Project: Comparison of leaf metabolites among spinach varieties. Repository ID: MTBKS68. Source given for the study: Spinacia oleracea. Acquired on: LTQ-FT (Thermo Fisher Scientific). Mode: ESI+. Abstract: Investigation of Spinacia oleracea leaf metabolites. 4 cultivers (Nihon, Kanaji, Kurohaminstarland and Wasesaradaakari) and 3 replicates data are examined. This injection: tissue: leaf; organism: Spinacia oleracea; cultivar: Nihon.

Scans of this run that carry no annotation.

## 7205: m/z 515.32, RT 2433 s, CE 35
<pre>
181.27 | 9
233.33 | 14
243.24 | 9
251.45 | 10
261.18 | 10
277.24 | 14
297.37 | 16
302.56 | 9
314.33 | 13
335.10 | 12
339.44 | 9
345.18 | 34
350.42 | 10
353.12 | 16
374.78 | 34
379.78 | 19
385.83 | 12
396.55 | 44
423.00 | 12
425.09 | 30
426.62 | 9
461.21 | 12
477.45 | 11
497.03 | 100
497.84 | 42
501.07 | 18
504.77 | 16
505.87 | 20
</pre>

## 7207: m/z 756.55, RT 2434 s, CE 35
<pre>
317.38 | 8
385.59 | 13
401.24 | 9
476.33 | 62
494.38 | 100
500.12 | 24
502.14 | 38
502.83 | 47
505.25 | 14
519.82 | 30
520.44 | 47
580.41 | 17
585.45 | 4
587.55 | 11
594.22 | 16
601.37 | 8
646.97 | 9
693.43 | 30
729.66 | 5
737.75 | 3
739.18 | 8
</pre>

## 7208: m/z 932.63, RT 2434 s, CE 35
<pre>
282.06 | 54
466.79 | 100
565.69 | 78
603.65 | 100
632.65 | 20
682.43 | 59
770.59 | 91
780.60 | 65
857.93 | 36
876.56 | 82
914.47 | 78
</pre>

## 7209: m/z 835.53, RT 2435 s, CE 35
<pre>
308.16 | 11
379.08 | 11
381.20 | 13
477.40 | 10
491.46 | 9
493.33 | 9
531.73 | 9
652.37 | 18
673.67 | 15
674.30 | 12
678.01 | 10
680.25 | 13
682.26 | 39
689.33 | 9
695.40 | 29
698.23 | 11
738.73 | 48
739.82 | 16
752.83 | 100
760.77 | 17
767.71 | 10
780.92 | 11
793.73 | 18
794.64 | 27
803.36 | 61
817.41 | 28
818.06 | 43
826.89 | 11
</pre>

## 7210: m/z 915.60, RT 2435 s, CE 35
<pre>
335.29 | 39
344.37 | 37
502.54 | 21
504.23 | 22
559.08 | 24
601.64 | 39
621.55 | 10
624.58 | 20
673.58 | 26
708.52 | 33
794.28 | 32
848.62 | 100
849.35 | 73
853.23 | 17
881.74 | 28
896.86 | 29
</pre>

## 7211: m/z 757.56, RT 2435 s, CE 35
<pre>
335.22 | 13
380.30 | 20
387.30 | 16
429.99 | 8
437.75 | 6
476.29 | 42
477.47 | 96
494.18 | 58
495.26 | 46
497.47 | 26
502.10 | 71
503.04 | 22
520.33 | 89
546.29 | 17
551.39 | 67
573.45 | 23
574.64 | 54
588.46 | 21
599.25 | 34
601.53 | 8
602.42 | 15
616.30 | 57
640.33 | 32
659.16 | 100
666.98 | 50
695.46 | 6
713.54 | 26
739.32 | 12
</pre>

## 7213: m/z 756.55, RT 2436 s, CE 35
<pre>
293.17 | 25
321.21 | 24
437.23 | 38
455.26 | 23
476.21 | 23
494.11 | 52
494.74 | 30
502.44 | 100
519.26 | 48
571.41 | 20
573.24 | 14
576.73 | 23
584.21 | 30
601.45 | 38
602.80 | 43
665.86 | 57
</pre>

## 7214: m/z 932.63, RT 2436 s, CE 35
<pre>
576.89 | 100
675.04 | 71
741.34 | 43
793.28 | 91
794.52 | 25
849.06 | 93
871.98 | 53
914.39 | 72
</pre>

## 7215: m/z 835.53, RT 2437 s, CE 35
<pre>
369.30 | 21
479.10 | 9
548.48 | 32
575.57 | 9
576.46 | 10
585.82 | 13
653.89 | 9
671.15 | 6
672.79 | 6
682.11 | 9
695.88 | 23
696.50 | 38
697.46 | 11
718.65 | 19
729.54 | 11
739.46 | 18
744.03 | 14
752.87 | 100
753.70 | 40
756.31 | 6
767.80 | 9
786.06 | 7
787.35 | 6
794.16 | 22
794.95 | 78
802.90 | 74
817.65 | 23
825.22 | 12
</pre>

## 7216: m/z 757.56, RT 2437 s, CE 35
<pre>
321.19 | 39
358.49 | 45
405.04 | 39
461.48 | 18
476.19 | 100
477.44 | 18
494.61 | 31
495.29 | 30
502.45 | 93
503.46 | 75
504.61 | 34
520.27 | 77
532.90 | 45
557.22 | 39
573.77 | 49
574.45 | 19
575.53 | 25
594.69 | 26
602.44 | 31
608.87 | 23
642.37 | 25
643.47 | 45
656.64 | 20
694.41 | 24
720.90 | 16
721.91 | 15
739.04 | 40
739.72 | 19
</pre>

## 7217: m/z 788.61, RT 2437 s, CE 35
<pre>
348.38 | 32
376.11 | 13
441.16 | 48
465.41 | 26
504.63 | 29
505.40 | 58
506.54 | 100
523.76 | 97
552.41 | 8
572.35 | 61
588.81 | 46
603.30 | 52
608.67 | 13
619.61 | 18
622.30 | 90
644.76 | 49
647.73 | 36
648.69 | 56
722.51 | 18
727.91 | 49
742.95 | 63
745.46 | 28
759.31 | 64
764.45 | 13
770.22 | 28
</pre>

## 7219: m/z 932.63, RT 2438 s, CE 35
<pre>
313.64 | 20
329.37 | 17
602.36 | 22
610.93 | 35
631.14 | 68
653.21 | 27
681.24 | 100
752.66 | 86
873.40 | 13
896.56 | 56
</pre>
